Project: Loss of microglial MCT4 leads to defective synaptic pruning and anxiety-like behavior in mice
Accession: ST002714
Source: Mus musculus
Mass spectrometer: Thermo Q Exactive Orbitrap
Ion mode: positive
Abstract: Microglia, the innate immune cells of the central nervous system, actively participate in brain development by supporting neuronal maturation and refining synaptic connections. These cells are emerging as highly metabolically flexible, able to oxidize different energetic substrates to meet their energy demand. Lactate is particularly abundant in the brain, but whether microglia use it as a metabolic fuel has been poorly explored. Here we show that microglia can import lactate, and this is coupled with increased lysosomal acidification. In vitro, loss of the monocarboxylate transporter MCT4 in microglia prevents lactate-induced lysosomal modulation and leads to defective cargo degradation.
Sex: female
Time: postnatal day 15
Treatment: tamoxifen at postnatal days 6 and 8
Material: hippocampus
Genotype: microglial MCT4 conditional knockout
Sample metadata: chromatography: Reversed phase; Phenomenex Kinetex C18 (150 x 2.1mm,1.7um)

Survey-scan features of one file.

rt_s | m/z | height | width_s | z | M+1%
70 | 102.536 | 2.4e6 | 27 | - | -
71 | 111.039 | 3.1e6 | 4 | - | -
71 | 130.008 | 8.3e5 | 46 | - | -
71 | 196.017 | 8.1e5 | 11 | 1 | 6
71 | 89.507 | 7.2e6 | 4 | - | -
71 | 143.040 | 2.2e6 | 26 | - | -
72 | 70.013 | 1.1e6 | 3 | - | -
72 | 83.060 | 1.4e7 | 4 | - | -
72 | 167.013 | 6.6e6 | 26 | 1 | 4
72 | 139.018 | 3.5e6 | 2 | 1 | 5
73 | 98.512 | 1.9e7 | 1 | - | -
75 | 98.512 | 2.0e7 | 8 | - | -
75 | 102.034 | 1.8e7 | 1 | - | -
75 | 90.526 | 1.3e7 | 1 | - | -
75 | 83.061 | 1.1e7 | 2 | - | -
75 | 97.515 | 1.3e6 | 16 | - | -
75 | 89.507 | 5.4e6 | 1 | - | -
75 | 111.039 | 2.6e6 | 2 | - | -
76 | 83.061 | 9.9e6 | 2 | - | -
76 | 89.507 | 4.6e6 | 6 | - | -
78 | 113.964 | 1.8e7 | 6 | - | -
78 | 159.969 | 3.4e6 | 6 | - | -
78 | 143.997 | 1.9e6 | 3 | 1 | 4
79 | 70.013 | 1.5e6 | 6 | - | -
80 | 88.023 | 8.8e5 | 9 | - | -
81 | 113.964 | 1.8e7 | 3 | - | -
81 | 81.521 | 3.3e6 | 4 | - | -
82 | 83.061 | 6.3e6 | 2 | - | -
82 | 99.531 | 3.1e6 | 32 | - | -
82 | 120.081 | 1.6e6 | 6 | - | -
83 | 159.969 | 4.1e6 | 12 | 1 | 3
84 | 113.964 | 1.9e7 | 2 | - | -
84 | 79.018 | 3.0e6 | 19 | - | -
84 | 81.521 | 3.4e6 | 1 | - | -
84 | 143.997 | 2.2e6 | 8 | - | -
84 | 120.024 | 1.3e6 | 43 | - | -
85 | 90.526 | 1.4e7 | 15 | - | -
85 | 113.964 | 1.8e7 | 5 | - | -
85 | 141.959 | 6.7e6 | 55 | - | -
85 | 81.521 | 3.5e6 | 1 | - | -
86 | 81.521 | 3.2e6 | 2 | - | -
86 | 98.512 | 2.0e7 | 3 | - | -
86 | 102.034 | 1.6e7 | 2 | - | -
86 | 91.028 | 9.1e5 | 55 | - | -
87 | 83.060 | 8.3e6 | 3 | - | -
87 | 97.992 | 2.0e6 | 5 | - | -
89 | 143.997 | 2.1e6 | 2 | - | -
89 | 97.515 | 1.3e6 | 8 | - | -
90 | 83.061 | 1.1e7 | 2 | - | -
91 | 113.964 | 2.0e7 | 4 | - | -
91 | 131.974 | 7.0e6 | 44 | 1 | 2
91 | 81.521 | 3.6e6 | 10 | - | -
91 | 143.997 | 2.0e6 | 12 | - | -
91 | 111.968 | 1.1e6 | 54 | - | -
91 | 98.512 | 2.1e7 | 7 | - | -
91 | 89.507 | 5.1e6 | 7 | - | -
91 | 102.034 | 1.7e7 | 7 | - | -
92 | 89.507 | 4.1e6 | 2 | - | -
94 | 159.969 | 3.8e6 | 4 | - | -
94 | 158.962 | 1.3e6 | 43 | 1 | 5
94 | 180.990 | 8.8e5 | 34 | - | -
95 | 97.515 | 1.4e6 | 10 | 1 | 4
95 | 98.512 | 2.0e7 | 6 | 1 | 0
95 | 159.969 | 3.4e6 | 2 | - | -
96 | 102.034 | 1.5e7 | 3 | - | -
96 | 89.507 | 4.8e6 | 6 | - | -
96 | 139.018 | 2.4e6 | 9 | - | -
96 | 128.951 | 7.4e5 | 60 | - | -
98 | 90.526 | 1.0e7 | 5 | - | -
98 | 159.969 | 3.2e6 | 2 | - | -
98 | 220.118 | 9.5e5 | 12 | 1 | 9
100 | 194.118 | 3.1e6 | 2 | 1 | 10
101 | 113.964 | 1.8e7 | 3 | - | -
101 | 89.507 | 6.1e6 | 2 | - | -
101 | 139.018 | 2.5e6 | 4 | - | -
101 | 90.526 | 7.6e6 | 3 | - | -
101 | 83.060 | 2.6e7 | 3 | - | -
101 | 97.515 | 1.3e6 | 4 | 1 | 4
101 | 94.045 | 8.6e5 | 11 | - | -
102 | 298.097 | 2.8e6 | 1 | - | -
102 | 232.154 | 1.3e6 | 1 | 1 | 12
102 | 153.139 | 2.4e6 | 3 | 1 | 9
103 | 102.034 | 2.0e7 | 1 | - | -
103 | 188.071 | 1.3e7 | 1 | 1 | 11
103 | 205.097 | 1.2e7 | 1 | 1 | 11
103 | 81.521 | 2.9e6 | 6 | - | -
103 | 111.039 | 2.6e6 | 12 | - | -
103 | 146.060 | 7.7e5 | 1 | - | -
103 | 150.128 | 7.9e5 | 4 | 1 | 9
103 | 344.228 | 9.2e5 | 1 | - | -
104 | 102.034 | 2.3e7 | 4 | - | -
104 | 182.985 | 1.6e7 | 57 | - | -
104 | 111.020 | 3.7e6 | 10 | - | -
104 | 97.992 | 2.4e6 | 17 | - | -
104 | 76.039 | 2.1e6 | 7 | - | -
104 | 137.988 | 1.2e6 | 11 | - | -
104 | 156.991 | 1.1e6 | 10 | - | -
104 | 139.988 | 1.1e6 | 21 | - | -
104 | 83.060 | 4.8e7 | 3 | - | -
104 | 246.170 | 1.0e6 | 1 | - | -
105 | 130.159 | 1.8e6 | 1 | - | -
105 | 154.990 | 5.4e7 | 10 | 1 | 4
105 | 139.018 | 7.3e6 | 8 | 1 | 4
105 | 152.995 | 3.3e6 | 10 | - | -
105 | 109.522 | 1.1e6 | 9 | - | -
105 | 155.991 | 9.7e5 | 11 | - | -
105 | 69.045 | 8.4e5 | 12 | - | -
106 | 89.507 | 9.4e6 | 5 | - | -
106 | 112.018 | 1.5e6 | 10 | - | -
106 | 138.996 | 1.4e6 | 10 | 1 | 4
106 | 224.012 | 9.2e5 | 9 | - | -
106 | 110.020 | 9.1e7 | 9 | - | -
106 | 110.522 | 7.9e6 | 8 | - | -
106 | 122.547 | 6.1e6 | 7 | - | -
106 | 109.023 | 5.8e6 | 5 | 1 | 3
106 | 111.519 | 1.5e6 | 10 | - | -
107 | 201.160 | 2.9e6 | 1 | - | -
107 | 102.034 | 1.8e7 | 4 | - | -
107 | 83.060 | 9.7e7 | 3 | 1 | 5
107 | 131.534 | 1.0e6 | 10 | - | -
107 | 198.128 | 7.9e5 | 1 | 1 | 14
108 | 144.982 | 1.2e6 | 11 | - | -
109 | 97.991 | 1.2e6 | 3 | - | -
109 | 83.060 | 1.0e8 | 1 | - | -
110 | 83.060 | 1.1e8 | 2 | 1 | 0
110 | 89.507 | 7.0e6 | 3 | - | -
110 | 114.074 | 2.1e6 | 8 | 1 | 5
110 | 81.521 | 1.2e6 | 1 | - | -
110 | 196.017 | 6.2e6 | 9 | 1 | 6
110 | 130.534 | 1.9e6 | 9 | - | -
110 | 180.045 | 7.4e5 | 9 | - | -
110 | 83.060 | 1.2e8 | 4 | 1 | 0
111 | 98.512 | 2.7e6 | 3 | - | -
113 | 83.060 | 1.3e8 | 3 | 1 | 5
113 | 154.990 | 1.7e7 | 2 | - | -
113 | 105.042 | 1.1e6 | 8 | - | -
113 | 84.058 | 1.0e6 | 11 | 1 | 5
113 | 407.756 | 1.0e6 | 7 | 2 | 41
114 | 183.078 | 2.4e6 | 1 | 1 | 6
115 | 83.060 | 1.1e8 | 2 | - | -
115 | 89.507 | 1.3e6 | 2 | - | -
115 | 110.020 | 1.8e7 | 2 | - | -
115 | 760.586 | 4.1e6 | 8 | 1 | 43
115 | 782.570 | 1.9e6 | 8 | 1 | 49
115 | 732.555 | 1.7e6 | 8 | 1 | 48
115 | 806.571 | 7.8e5 | 8 | 1 | 53
116 | 83.060 | 9.4e7 | 2 | - | -
117 | 83.060 | 8.3e7 | 2 | 1 | 5
128 | 83.060 | 3.1e6 | 4 | - | -
131 | 83.060 | 2.1e6 | 5 | - | -
139 | 83.060 | 2.1e6 | 8 | - | -
139 | 338.342 | 2.1e6 | 3 | 1 | 24
144 | 83.060 | 2.4e6 | 4 | - | -
146 | 83.060 | 2.1e6 | 2 | - | -
148 | 83.060 | 2.6e6 | 5 | 1 | 0
152 | 83.060 | 3.0e6 | 6 | 1 | 0
160 | 760.586 | 1.1e6 | 26 | 1 | 46
165 | 83.060 | 2.7e6 | 6 | - | -
169 | 282.279 | 5.9e6 | 2 | 1 | 20
170 | 83.060 | 2.7e6 | 5 | 1 | 3
174 | 83.060 | 2.8e6 | 9 | 1 | 0
177 | 144.982 | 7.4e5 | 7 | - | -
183 | 83.060 | 2.1e6 | 3 | - | -
186 | 83.060 | 2.2e6 | 7 | - | -
197 | 83.060 | 1.8e6 | 4 | 1 | 3
197 | 105.042 | 1.0e6 | 3 | 1 | 4
199 | 144.982 | 1.2e6 | 10 | - | -
203 | 144.982 | 1.5e6 | 2 | - | -
205 | 83.060 | 1.5e6 | 6 | - | -
206 | 144.982 | 2.0e6 | 6 | - | -
206 | 105.042 | 1.3e6 | 8 | - | -
207 | 83.060 | 1.7e6 | 7 | 1 | 5
210 | 146.981 | 9.6e5 | 11 | 1 | 4
217 | 83.060 | 1.2e6 | 3 | - | -
217 | 105.042 | 1.1e6 | 5 | - | -
219 | 144.982 | 1.6e6 | 6 | - | -
219 | 83.060 | 1.6e6 | 7 | 1 | 0
226 | 105.042 | 1.2e7 | 1 | 1 | 5
226 | 226.952 | 6.7e6 | 1 | - | -
226 | 69.045 | 5.8e6 | 1 | - | -
226 | 304.894 | 2.9e6 | 1 | - | -
226 | 362.926 | 1.6e6 | 1 | - | -
226 | 113.071 | 1.3e6 | 1 | - | -
226 | 782.569 | 9.2e5 | 2 | 1 | 44
226 | 760.586 | 9.0e5 | 7 | 1 | 46
226 | 171.993 | 8.1e5 | 1 | - | -
227 | 110.521 | 3.2e7 | 2 | - | -
227 | 109.522 | 1.9e7 | 2 | - | -
227 | 153.139 | 1.0e7 | 1 | 1 | 8
227 | 181.988 | 3.9e6 | 2 | - | -
227 | 81.520 | 3.3e6 | 1 | - | -
227 | 247.167 | 3.1e6 | 1 | 1 | 13
227 | 150.128 | 2.9e6 | 2 | 1 | 9
227 | 122.097 | 2.1e6 | 1 | - | -
227 | 74.097 | 2.0e6 | 1 | 1 | 4
227 | 124.087 | 1.9e6 | 1 | - | -
227 | 89.008 | 1.6e6 | 1 | - | -
227 | 101.071 | 1.6e6 | 1 | - | -
227 | 355.876 | 1.5e6 | 1 | - | -
227 | 209.946 | 1.4e6 | 1 | - | -
227 | 102.128 | 1.0e6 | 1 | - | -
227 | 130.035 | 9.7e5 | 1 | - | -
227 | 74.060 | 9.2e5 | 1 | - | -
227 | 136.112 | 8.3e5 | 1 | - | -
227 | 86.097 | 7.4e5 | 1 | - | -
227 | 153.994 | 3.1e6 | 4 | - | -
227 | 110.016 | 2.5e6 | 2 | - | -
227 | 88.509 | 2.3e6 | 1 | - | -
227 | 90.507 | 2.2e6 | 1 | - | -
227 | 327.918 | 1.8e6 | 2 | - | -
227 | 110.014 | 1.0e6 | 2 | - | -
227 | 205.017 | 3.6e7 | 3 | 1 | 6
227 | 144.982 | 2.6e7 | 2 | 1 | 3
227 | 131.534 | 2.3e7 | 4 | 1 | 1
227 | 139.988 | 2.0e7 | 4 | 1 | 3
227 | 112.018 | 1.6e7 | 7 | - | -
227 | 163.991 | 1.0e7 | 3 | 1 | 7
227 | 132.531 | 8.7e6 | 4 | - | -
227 | 132.035 | 2.2e6 | 4 | - | -
227 | 209.013 | 1.6e6 | 3 | - | -
227 | 96.961 | 1.1e6 | 1 | - | -
227 | 228.007 | 8.7e5 | 4 | - | -
227 | 110.026 | 8.6e5 | 5 | - | -
227 | 133.033 | 8.4e5 | 4 | - | -
227 | 103.955 | 7.4e5 | 2 | - | -
228 | 83.060 | 8.0e7 | 2 | - | -
228 | 138.996 | 4.8e7 | 3 | 1 | 4
228 | 328.915 | 3.4e7 | 3 | 1 | 9
228 | 130.534 | 2.2e7 | 4 | - | -
228 | 224.012 | 1.7e7 | 4 | 1 | 6
228 | 111.519 | 1.5e7 | 6 | 1 | 7
228 | 137.988 | 1.3e7 | 4 | 1 | 5
228 | 180.022 | 1.0e7 | 4 | 1 | 6
228 | 312.943 | 9.6e6 | 3 | 1 | 8
228 | 141.959 | 9.3e6 | 4 | 1 | 4
228 | 181.015 | 8.9e6 | 4 | 1 | 5
228 | 287.889 | 8.1e6 | 3 | 1 | 7
228 | 123.049 | 6.5e6 | 4 | - | -
228 | 184.986 | 6.1e6 | 4 | 1 | 4
228 | 169.978 | 5.6e6 | 4 | 1 | 5
228 | 128.951 | 4.9e6 | 4 | - | -
228 | 97.969 | 4.3e6 | 3 | - | -
228 | 68.993 | 4.3e6 | 2 | - | -
228 | 326.920 | 3.7e6 | 3 | - | -
228 | 271.916 | 3.5e6 | 3 | - | -
228 | 94.045 | 3.4e6 | 2 | - | -
228 | 407.756 | 3.3e6 | 4 | 1 | 20
228 | 137.000 | 2.4e6 | 4 | - | -
228 | 140.986 | 2.3e6 | 4 | - | -
228 | 203.022 | 2.1e6 | 3 | 1 | 9
228 | 131.035 | 1.9e6 | 4 | - | -
228 | 331.913 | 1.8e6 | 3 | - | -
228 | 129.536 | 1.4e6 | 4 | - | -
228 | 458.873 | 1.4e6 | 2 | 1 | 14
228 | 208.016 | 1.1e6 | 3 | - | -
228 | 143.981 | 1.1e6 | 3 | - | -
228 | 123.040 | 9.4e5 | 8 | - | -
228 | 285.893 | 8.5e5 | 3 | - | -
228 | 417.846 | 8.0e5 | 3 | - | -
228 | 480.721 | 7.6e5 | 3 | 2 | 59
228 | 151.036 | 7.4e5 | 4 | - | -
228 | 111.039 | 1.1e7 | 6 | - | -
228 | 183.989 | 6.2e6 | 4 | 1 | 6
228 | 418.748 | 1.6e6 | 4 | 1 | 27
228 | 179.014 | 1.5e6 | 4 | - | -
228 | 122.964 | 9.2e5 | 3 | - | -
228 | 90.507 | 2.8e6 | 1 | - | -
228 | 97.515 | 1.5e6 | 28 | - | -
228 | 91.006 | 1.2e6 | 3 | - | -
228 | 393.740 | 1.0e6 | 4 | - | -
228 | 103.032 | 8.3e5 | 7 | - | -
229 | 90.007 | 1.1e6 | 4 | - | -
229 | 108.023 | 7.6e5 | 9 | - | -
229 | 110.020 | 6.6e8 | 7 | 1 | 0
229 | 182.985 | 1.4e8 | 5 | - | -
229 | 102.034 | 1.3e8 | 4 | - | -
229 | 110.521 | 6.7e7 | 4 | - | -
229 | 89.507 | 6.2e7 | 3 | - | -
229 | 122.547 | 5.9e7 | 4 | - | -
229 | 109.023 | 4.0e7 | 7 | 1 | 1
229 | 98.512 | 2.5e7 | 5 | - | -
229 | 81.521 | 1.4e7 | 3 | - | -
229 | 102.536 | 1.1e7 | 9 | - | -
229 | 180.990 | 8.0e6 | 4 | - | -
229 | 174.999 | 4.7e6 | 4 | - | -
229 | 90.008 | 3.7e6 | 4 | - | -
229 | 109.524 | 3.1e6 | 4 | - | -
229 | 88.509 | 2.7e6 | 3 | - | -
229 | 113.017 | 2.2e6 | 5 | - | -
229 | 102.533 | 1.9e6 | 9 | - | -
229 | 408.258 | 1.6e6 | 4 | 2 | 41
229 | 154.486 | 1.2e6 | 4 | - | -
229 | 91.505 | 1.0e6 | 4 | - | -
229 | 82.022 | 9.2e5 | 6 | - | -
229 | 96.961 | 8.4e5 | 4 | - | -
229 | 154.990 | 2.3e8 | 8 | 1 | 4
229 | 83.060 | 1.2e8 | 3 | - | -
229 | 196.017 | 4.2e7 | 5 | 1 | 5
229 | 139.018 | 3.8e7 | 8 | 1 | 4
229 | 167.013 | 3.2e7 | 7 | 1 | 5
229 | 113.964 | 2.4e7 | 9 | - | -
229 | 152.995 | 1.5e7 | 7 | 1 | 5
229 | 97.991 | 9.0e6 | 9 | - | -
229 | 208.039 | 6.5e6 | 5 | - | -
229 | 180.045 | 4.9e6 | 7 | 1 | 6
229 | 155.991 | 4.1e6 | 7 | - | -
229 | 167.999 | 3.1e6 | 8 | 1 | 5
229 | 94.045 | 3.1e6 | 7 | - | -
229 | 158.986 | 2.5e6 | 8 | - | -
229 | 104.030 | 2.5e6 | 9 | - | -
229 | 194.022 | 2.2e6 | 6 | 1 | 9
229 | 318.887 | 2.1e6 | 4 | 1 | 8
229 | 130.522 | 1.8e6 | 9 | - | -
229 | 200.996 | 1.8e6 | 4 | - | -
229 | 157.989 | 1.5e6 | 9 | - | -
229 | 199.015 | 1.4e6 | 7 | - | -
229 | 157.006 | 1.4e6 | 4 | - | -
229 | 124.544 | 1.3e6 | 4 | - | -
229 | 155.987 | 1.2e6 | 8 | - | -
229 | 149.988 | 1.1e6 | 5 | - | -
229 | 178.991 | 1.0e6 | 8 | - | -
229 | 222.017 | 1.0e6 | 4 | - | -
229 | 399.770 | 9.5e5 | 3 | - | -
229 | 91.007 | 8.7e5 | 2 | - | -
229 | 143.011 | 8.5e5 | 8 | - | -
230 | 83.060 | 1.3e8 | 4 | 1 | 5
230 | 119.025 | 1.0e6 | 8 | - | -
230 | 84.057 | 9.4e5 | 6 | - | -
230 | 116.524 | 8.6e5 | 7 | - | -
231 | 172.957 | 9.2e6 | 5 | - | -
231 | 213.983 | 8.8e6 | 5 | 1 | 6
231 | 90.526 | 4.8e6 | 10 | - | -
231 | 174.954 | 2.6e6 | 5 | - | -
231 | 223.988 | 2.5e6 | 13 | - | -
232 | 102.034 | 8.1e7 | 3 | - | -
232 | 68.993 | 2.3e6 | 1 | - | -
232 | 110.016 | 2.1e6 | 4 | - | -
232 | 88.509 | 1.8e6 | 2 | - | -
232 | 90.507 | 1.4e6 | 5 | - | -
233 | 81.521 | 8.7e6 | 2 | - | -
233 | 98.512 | 1.9e7 | 9 | - | -
233 | 68.993 | 2.0e6 | 3 | - | -
234 | 102.034 | 7.5e7 | 6 | - | -
234 | 199.029 | 2.3e6 | 13 | 1 | 10
235 | 84.057 | 1.0e6 | 14 | - | -
237 | 143.040 | 4.5e6 | 8 | - | -
237 | 88.509 | 1.4e6 | 2 | - | -
237 | 90.507 | 8.3e5 | 3 | - | -
238 | 130.533 | 3.9e6 | 6 | - | -
238 | 68.993 | 1.6e6 | 1 | - | -
238 | 83.060 | 9.4e7 | 4 | - | -
238 | 90.526 | 4.4e6 | 2 | - | -
239 | 81.521 | 7.8e6 | 6 | - | -
239 | 68.993 | 1.4e6 | 10 | - | -
239 | 88.509 | 1.2e6 | 3 | - | -
239 | 76.039 | 2.4e6 | 11 | - | -
240 | 102.034 | 6.2e7 | 5 | - | -
240 | 143.040 | 4.7e6 | 6 | 1 | 5
240 | 171.035 | 1.7e6 | 13 | 1 | 7
240 | 110.016 | 1.3e6 | 4 | - | -
240 | 90.526 | 4.8e6 | 3 | - | -
240 | 185.115 | 9.5e5 | 20 | 1 | 9
240 | 90.507 | 8.8e5 | 4 | - | -
241 | 84.064 | 3.2e6 | 1 | 1 | 2
241 | 110.017 | 1.4e6 | 2 | - | -
241 | 111.522 | 8.2e5 | 10 | - | -
243 | 110.522 | 9.7e6 | 1 | - | -
244 | 113.964 | 1.4e7 | 4 | - | -
244 | 123.055 | 1.7e6 | 9 | - | -
244 | 88.509 | 7.9e5 | 2 | - | -
244 | 110.522 | 1.1e7 | 8 | - | -
244 | 76.039 | 2.3e6 | 2 | 1 | 2
244 | 83.060 | 6.6e7 | 5 | 1 | 0
245 | 81.521 | 6.5e6 | 5 | - | -
245 | 102.034 | 5.4e7 | 8 | - | -
245 | 234.957 | 1.5e6 | 19 | - | -
246 | 110.017 | 8.9e5 | 4 | - | -
246 | 110.016 | 8.0e5 | 6 | - | -
246 | 143.040 | 4.1e6 | 2 | - | -
246 | 227.983 | 1.1e6 | 11 | 1 | 6
247 | 90.526 | 5.8e6 | 2 | - | -
248 | 113.964 | 1.4e7 | 4 | - | -
248 | 81.521 | 6.1e6 | 2 | - | -
248 | 199.988 | 5.2e6 | 14 | 1 | 5
248 | 98.512 | 1.4e7 | 3 | - | -
250 | 109.023 | 5.0e6 | 6 | - | -
250 | 83.060 | 4.1e7 | 3 | - | -
250 | 81.521 | 5.7e6 | 3 | - | -
250 | 171.993 | 2.3e6 | 16 | - | -
251 | 98.512 | 1.6e7 | 4 | - | -
251 | 186.956 | 1.4e6 | 20 | - | -
251 | 113.964 | 1.5e7 | 6 | - | -
251 | 158.962 | 3.8e6 | 30 | - | -
252 | 102.034 | 3.8e7 | 4 | - | -
253 | 81.521 | 5.5e6 | 3 | - | -
253 | 110.522 | 5.0e6 | 10 | - | -
255 | 90.526 | 1.1e7 | 9 | - | -
255 | 89.507 | 7.9e6 | 3 | - | -
255 | 81.521 | 5.5e6 | 1 | - | -
255 | 218.984 | 7.7e5 | 20 | - | -
